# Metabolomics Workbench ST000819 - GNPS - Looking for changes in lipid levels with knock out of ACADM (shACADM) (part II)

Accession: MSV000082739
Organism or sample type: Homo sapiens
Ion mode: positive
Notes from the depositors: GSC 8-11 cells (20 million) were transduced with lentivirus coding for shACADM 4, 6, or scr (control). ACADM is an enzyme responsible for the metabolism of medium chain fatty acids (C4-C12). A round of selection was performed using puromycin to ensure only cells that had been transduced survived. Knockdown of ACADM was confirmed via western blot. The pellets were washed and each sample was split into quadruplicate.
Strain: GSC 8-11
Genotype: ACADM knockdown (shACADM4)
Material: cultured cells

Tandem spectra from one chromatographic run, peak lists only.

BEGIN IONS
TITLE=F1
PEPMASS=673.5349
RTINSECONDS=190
329.2424 999
367.2827 184
389.2580 52
673.5316 890
END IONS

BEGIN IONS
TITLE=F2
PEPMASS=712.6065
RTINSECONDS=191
327.0776 27
367.2810 961
368.2840 999
652.5439 58
END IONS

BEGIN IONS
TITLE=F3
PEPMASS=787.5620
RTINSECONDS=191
309.2082 151
383.2466 77
401.2568 41
443.2656 913
635.4911 68
653.5028 85
667.5082 32
727.4449 41
727.5383 344
787.5554 999
END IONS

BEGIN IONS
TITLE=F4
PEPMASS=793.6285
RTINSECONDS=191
220.1658 70
221.1746 477
222.1819 41
249.1692 46
250.1773 379
266.1727 175
294.1664 46
362.3023 198
408.3075 999
793.6241 596
END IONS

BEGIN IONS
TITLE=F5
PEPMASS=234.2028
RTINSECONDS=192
111.0457 53
113.9545 52
131.9613 29
155.0707 34
157.0715 20
173.0769 107
174.0060 19
199.0904 26
217.1072 268
234.2035 999
END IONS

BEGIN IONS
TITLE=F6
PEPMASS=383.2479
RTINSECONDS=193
309.2066 71
323.2257 999
323.2979 26
325.2872 61
341.2234 36
341.2408 34
366.3510 63
383.2506 300
END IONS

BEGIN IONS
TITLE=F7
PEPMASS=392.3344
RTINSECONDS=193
149.0230 801
150.0265 389
167.0332 106
168.0383 69
204.1929 235
205.2014 89
233.1991 95
234.2037 999
250.2001 251
280.1612 79
END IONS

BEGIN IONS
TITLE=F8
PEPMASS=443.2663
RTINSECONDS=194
88.1123 21
309.2098 650
323.2276 999
324.2302 35
339.0058 47
383.2474 324
END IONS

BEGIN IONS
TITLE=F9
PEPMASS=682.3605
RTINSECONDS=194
203.1788 28
351.0396 490
407.1026 470
553.2125 131
609.2744 999
665.3376 109
682.3644 420
END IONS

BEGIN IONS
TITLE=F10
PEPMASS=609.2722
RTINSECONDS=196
147.1150 34
161.1306 18
203.1790 34
351.0396 896
407.1011 531
441.0913 21
497.1523 59
553.2144 241
607.3110 21
609.2725 999
END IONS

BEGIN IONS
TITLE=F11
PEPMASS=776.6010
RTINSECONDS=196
149.0223 201
167.0339 86
233.2040 64
249.1975 44
261.1510 82
279.1611 92
386.3351 30
390.3347 46
391.2840 999
776.6041 296
END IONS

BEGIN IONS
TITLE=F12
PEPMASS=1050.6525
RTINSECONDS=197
163.1486 17
228.1965 49
244.1905 73
351.0376 105
386.3272 16
407.0996 171
553.2090 33
609.2700 359
890.5118 21
1050.6528 999
END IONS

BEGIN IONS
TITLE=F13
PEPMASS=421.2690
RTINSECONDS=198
88.0793 126
88.1138 612
113.0029 82
169.0257 795
257.0008 152
300.9975 101
338.9687 78
386.3239 99
404.3448 129
421.2732 999
END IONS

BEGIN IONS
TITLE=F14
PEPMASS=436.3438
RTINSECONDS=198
149.0235 369
167.0314 59
279.1573 73
353.2077 29
391.2834 416
401.3120 36
419.3136 116
419.3481 36
419.3801 53
436.3401 999
END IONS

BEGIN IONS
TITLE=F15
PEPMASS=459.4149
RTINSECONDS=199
59.0634 65
74.0980 581
88.1116 25
338.9735 13
340.3164 16
399.2528 37
399.2687 25
399.2987 14
441.3487 52
459.4147 999
END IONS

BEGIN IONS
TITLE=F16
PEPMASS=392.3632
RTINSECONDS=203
59.0641 50
71.0885 35
149.0235 999
150.0268 509
167.0333 147
168.0379 74
262.1499 27
279.1579 42
280.1645 85
392.3628 46
END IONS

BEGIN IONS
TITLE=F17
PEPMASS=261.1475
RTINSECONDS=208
98.9760 999
99.9806 312
140.0034 350
141.0022 214
158.9964 328
159.0307 367
160.0322 349
201.0243 347
201.0596 384
226.1459 263
END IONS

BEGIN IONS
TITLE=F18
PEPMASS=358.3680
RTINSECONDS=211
88.1122 30
165.0710 25
215.0179 35
256.9667 100
316.3167 37
317.3204 179
323.3294 37
341.0945 735
341.3331 25
358.3658 999
END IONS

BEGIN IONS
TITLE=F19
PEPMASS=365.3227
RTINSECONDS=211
81.0592 8
133.1006 8
143.0903 8
200.9362 13
282.1330 11
348.2386 8
365.3239 999
END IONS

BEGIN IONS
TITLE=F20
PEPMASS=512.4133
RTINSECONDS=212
133.0872 147
327.2040 295
332.2926 62
348.2601 207
392.2979 114
408.2816 86
408.3211 69
430.2582 71
495.3914 46
512.4142 999
END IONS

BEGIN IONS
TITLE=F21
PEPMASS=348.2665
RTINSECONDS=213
98.9865 107
176.9932 93
239.2390 34
253.0028 44
254.9918 44
313.2341 49
313.2713 141
331.0031 170
331.2890 191
348.2634 999
END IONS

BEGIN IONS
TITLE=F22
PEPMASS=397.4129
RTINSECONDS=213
88.0775 80
88.1137 999
155.0329 33
173.0468 22
285.1720 26
323.2243 63
397.4160 221
END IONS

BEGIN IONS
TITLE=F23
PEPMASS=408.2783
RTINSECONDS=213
71.0871 32
113.1335 33
149.0235 999
167.0340 151
261.1498 43
279.1591 122
346.2446 41
348.2570 248
391.2851 537
408.2780 510
END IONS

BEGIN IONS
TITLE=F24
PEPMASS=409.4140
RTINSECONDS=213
100.1122 706
149.0247 817
150.0272 425
167.0341 93
168.0359 56
280.1614 119
349.2613 274
391.2866 69
392.2897 999
409.4189 410
END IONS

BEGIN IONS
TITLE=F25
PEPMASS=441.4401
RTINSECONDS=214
86.0979 42
132.1387 999
175.0441 101
329.1710 43
383.3090 166
400.2180 56
423.3553 49
424.2592 25
424.3711 41
439.8970 33
END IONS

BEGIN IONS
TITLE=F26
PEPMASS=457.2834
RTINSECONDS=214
323.2251 776
397.2744 209
457.2809 999
END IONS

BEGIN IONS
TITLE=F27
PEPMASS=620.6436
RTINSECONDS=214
275.2729 53
276.2766 59
293.2838 88
294.2877 89
310.3107 939
311.3141 999
END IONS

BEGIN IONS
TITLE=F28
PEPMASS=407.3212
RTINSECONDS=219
245.2309 136
247.2395 106
263.2405 162
265.2505 114
355.2847 550
366.3258 999
372.2847 106
389.3520 102
390.2990 108
407.3192 413
END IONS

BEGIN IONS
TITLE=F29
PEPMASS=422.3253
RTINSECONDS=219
192.1370 139
206.1509 100
220.1647 155
235.1900 519
250.1791 208
264.1943 528
280.1887 280
376.3258 205
381.2984 106
422.3238 999
END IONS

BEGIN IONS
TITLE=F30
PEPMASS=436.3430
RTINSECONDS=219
113.1345 35
149.0218 409
167.0324 58
261.1489 32
279.1591 40
391.2814 510
401.3350 65
419.3145 26
419.3697 73
436.3409 999
END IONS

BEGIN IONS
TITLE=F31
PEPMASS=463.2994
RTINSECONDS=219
104.9936 90
329.2452 53
381.2961 999
403.2801 230
445.3706 71
446.1387 21
463.2997 493
END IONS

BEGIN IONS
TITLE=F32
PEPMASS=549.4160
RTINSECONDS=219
89.0655 43
128.9497 32
159.1094 36
175.0973 41
177.1109 44
191.0306 30
317.0946 72
489.2505 225
540.8995 196
549.4154 999
END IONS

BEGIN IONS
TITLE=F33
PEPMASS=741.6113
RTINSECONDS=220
184.0776 24
381.2991 546
382.3001 999
383.3026 596
440.3542 45
607.5645 22
681.5385 23
706.6048 51
741.6094 510
END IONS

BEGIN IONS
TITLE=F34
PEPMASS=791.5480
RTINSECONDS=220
323.2253 118
397.2683 45
415.2737 70
433.2386 61
606.5410 31
663.5219 103
681.5362 98
718.4927 29
755.5645 183
791.5435 999
END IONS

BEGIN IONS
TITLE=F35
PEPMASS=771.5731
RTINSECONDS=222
381.2947 57
413.2659 999
436.3410 20
771.5766 212
END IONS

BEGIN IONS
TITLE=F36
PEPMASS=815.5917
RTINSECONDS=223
323.2281 59
414.2740 97
415.2668 49
457.2803 433
630.5536 52
755.5390 82
755.5728 121
755.6007 101
797.5092 100
815.5835 999
END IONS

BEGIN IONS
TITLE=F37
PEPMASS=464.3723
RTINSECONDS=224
74.0984 676
88.1142 26
165.0929 62
343.0132 33
382.3046 34
423.3231 380
446.3736 29
447.2934 36
447.3788 77
464.3759 999
END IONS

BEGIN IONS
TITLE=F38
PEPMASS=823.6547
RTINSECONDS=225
423.2913 116
423.3240 503
487.3688 166
488.3828 152
572.4662 225
805.5688 267
806.5747 160
806.5988 160
823.6452 459
823.6635 999
END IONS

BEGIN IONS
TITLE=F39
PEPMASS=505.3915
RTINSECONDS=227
59.0632 145
115.0862 54
165.0898 999
170.1313 110
196.1712 55
213.1925 53
429.3676 257
429.3906 51
447.3869 475
488.3848 112
END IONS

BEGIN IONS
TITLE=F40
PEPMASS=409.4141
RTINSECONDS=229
57.0747 38
74.0980 112
149.0231 843
150.0260 409
167.0337 140
168.0391 101
279.1556 43
280.1613 120
392.2849 999
409.4134 130
END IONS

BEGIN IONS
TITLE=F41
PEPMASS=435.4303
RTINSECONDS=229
83.0885 99
88.1125 54
100.1134 999
295.2043 39
352.1947 43
374.2669 111
375.2759 367
400.2915 92
417.4006 59
435.4312 926
END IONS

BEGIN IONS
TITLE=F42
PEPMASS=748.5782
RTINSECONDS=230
184.0737 55
358.3065 97
413.2648 999
607.4866 21
607.5517 24
682.4432 61
730.5419 23
END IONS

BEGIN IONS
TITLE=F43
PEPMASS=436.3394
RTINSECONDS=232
149.0230 288
167.0311 68
249.2056 176
278.2079 223
279.1553 55
294.2035 102
391.2843 369
419.3212 59
434.3243 59
436.3399 999
END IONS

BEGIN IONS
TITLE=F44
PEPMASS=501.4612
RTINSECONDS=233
59.0660 89
88.0799 97
88.1129 810
111.0940 91
413.2730 87
441.3089 44
441.3346 211
484.3398 85
484.4033 32
501.4601 999
END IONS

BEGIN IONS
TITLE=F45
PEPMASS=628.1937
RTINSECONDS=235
223.0626 206
266.9986 164
281.0491 193
297.0811 79
341.0183 141
355.0688 748
371.0994 999
429.0864 145
445.1194 310
628.1917 801
END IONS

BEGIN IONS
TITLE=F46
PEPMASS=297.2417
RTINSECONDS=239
149.0227 404
183.1385 295
209.1587 315
210.1572 436
237.1191 312
255.1346 514
261.2224 377
279.2318 999
280.1942 442
281.0494 468
END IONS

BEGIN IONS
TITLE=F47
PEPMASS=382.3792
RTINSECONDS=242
59.0634 999
88.1143 123
295.2104 27
323.2260 28
347.2650 33
347.2889 36
364.3348 30
365.2761 73
365.3080 26
382.3804 919
END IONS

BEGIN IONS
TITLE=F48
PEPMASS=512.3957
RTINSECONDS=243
89.0610 124
133.0857 211
177.1084 130
309.2021 106
327.1994 999
417.3387 366
435.3456 432
452.3748 144
477.3822 112
495.3868 250
END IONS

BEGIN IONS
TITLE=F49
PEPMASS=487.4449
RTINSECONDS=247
74.0984 667
88.1136 145
97.0760 187
117.0960 35
413.2661 33
427.2907 146
469.3600 47
470.1661 35
470.3543 47
487.4442 999
END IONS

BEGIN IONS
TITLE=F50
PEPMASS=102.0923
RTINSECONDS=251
58.0682 161
60.0483 999
60.0845 366
61.0687 42
72.0834 46
74.0988 128
84.0832 47
102.0926 157
END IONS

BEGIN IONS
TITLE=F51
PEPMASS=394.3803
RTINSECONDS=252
59.0635 893
133.0930 45
149.0233 101
150.0258 120
151.0285 202
152.0308 87
195.1209 71
377.3179 108
377.3342 59
394.3824 999
END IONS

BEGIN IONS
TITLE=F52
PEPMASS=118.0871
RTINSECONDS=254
58.0681 270
59.0565 25
59.0773 62
72.0826 140
74.0617 54
86.0977 999
100.1134 65
101.1205 99
118.0883 376
END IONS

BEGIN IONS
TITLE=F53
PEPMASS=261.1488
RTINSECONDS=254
97.0585 114
98.9765 999
99.9801 235
140.0023 267
141.0053 158
158.9980 243
160.0348 130
201.0616 302
226.1021 145
244.1569 101
END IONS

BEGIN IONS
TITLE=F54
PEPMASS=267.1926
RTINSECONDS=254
55.0573 184
98.9843 999
119.0839 241
155.0398 481
183.1355 224
203.1003 314
211.1124 240
239.1961 170
249.1809 255
250.1354 262
END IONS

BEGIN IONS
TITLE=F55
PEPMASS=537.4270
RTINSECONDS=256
59.0630 999
59.0729 174
146.1522 443
281.0500 488
282.0410 272
445.2904 273
445.3764 455
504.1080 509
505.4536 218
520.1318 221
END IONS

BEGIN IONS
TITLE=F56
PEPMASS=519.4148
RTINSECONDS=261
59.0642 150
129.0994 23
360.3167 31
361.3265 43
413.2622 103
443.3361 61
459.2595 28
461.2746 21
501.3267 79
519.4146 999
END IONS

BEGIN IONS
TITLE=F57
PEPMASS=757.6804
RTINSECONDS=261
360.3237 216
390.3328 999
757.6759 155
END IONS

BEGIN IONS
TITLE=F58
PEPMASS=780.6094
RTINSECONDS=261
390.3304 66
413.2649 999
469.2982 23
762.5201 23
780.6125 355
END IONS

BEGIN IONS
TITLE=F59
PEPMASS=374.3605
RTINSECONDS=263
88.1158 49
265.2473 71
313.3332 61
314.3305 193
339.1694 43
344.3492 999
357.1188 33
357.1922 44
357.3000 65
374.3573 414
END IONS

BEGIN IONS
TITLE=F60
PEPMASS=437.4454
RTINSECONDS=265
55.0565 32
83.0852 45
98.9758 56
100.1132 999
375.2741 132
376.2940 141
377.2916 988
395.2907 27
420.3875 53
437.4473 537
END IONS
